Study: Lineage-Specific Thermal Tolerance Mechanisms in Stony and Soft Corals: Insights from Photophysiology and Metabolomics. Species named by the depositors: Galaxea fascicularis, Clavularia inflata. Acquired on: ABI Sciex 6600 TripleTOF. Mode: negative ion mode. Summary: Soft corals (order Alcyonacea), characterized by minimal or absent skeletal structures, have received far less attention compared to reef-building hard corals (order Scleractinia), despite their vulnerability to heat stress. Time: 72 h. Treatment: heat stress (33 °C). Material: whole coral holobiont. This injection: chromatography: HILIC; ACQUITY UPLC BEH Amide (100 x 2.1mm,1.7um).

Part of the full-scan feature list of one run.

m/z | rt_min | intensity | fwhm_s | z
1027.471 | 2.69 | 2.2e6 | 3 | -
989.490 | 2.69 | 1.5e6 | 6 | -
107.277 | 2.69 | 1.5e6 | 4 | -
689.335 | 2.69 | 1.4e6 | 5 | -
227.997 | 2.69 | 1.4e6 | 46 | -
381.192 | 2.69 | 1.2e6 | 8 | -
575.253 | 2.69 | 1.1e6 | 9 | -
720.302 | 2.69 | 1.1e6 | 6 | -
579.239 | 2.69 | 1.1e6 | 3 | -
258.008 | 2.69 | 9.3e5 | 7 | -
652.210 | 2.69 | 8.3e5 | 3 | -
440.338 | 2.69 | 7.8e5 | 4 | -
366.201 | 2.69 | 7.2e5 | 5 | -
107.615 | 2.70 | 6.8e6 | 3 | 3
613.233 | 2.70 | 5.0e6 | 4 | 1
107.727 | 2.70 | 4.2e6 | 3 | 3
154.934 | 2.70 | 3.6e6 | 18 | -
577.244 | 2.70 | 3.5e6 | 3 | -
649.207 | 2.70 | 3.0e6 | 4 | 1
220.048 | 2.70 | 1.9e6 | 5 | -
107.725 | 2.70 | 1.8e6 | 4 | -
665.185 | 2.70 | 1.7e6 | 4 | -
107.837 | 2.70 | 1.6e6 | 4 | -
71.463 | 2.70 | 1.5e6 | 3 | -
200.986 | 2.70 | 1.3e6 | 6 | -
331.192 | 2.70 | 1.2e6 | 9 | -
285.207 | 2.70 | 1.1e6 | 13 | -
181.000 | 2.70 | 9.9e5 | 10 | -
197.058 | 2.70 | 8.8e5 | 9 | -
107.949 | 2.70 | 8.7e5 | 3 | -
133.016 | 2.70 | 6.5e5 | 10 | -
483.274 | 2.71 | 3.2e6 | 3 | -
953.507 | 2.71 | 2.6e6 | 3 | 1
170.911 | 2.71 | 1.9e6 | 14 | -
243.992 | 2.71 | 1.5e6 | 17 | -
441.135 | 2.71 | 1.3e6 | 3 | -
78.590 | 2.71 | 7.3e5 | 5 | -
941.503 | 2.72 | 9.4e6 | 3 | 1
951.580 | 2.72 | 9.2e6 | 3 | 1
439.138 | 2.72 | 3.5e6 | 5 | -
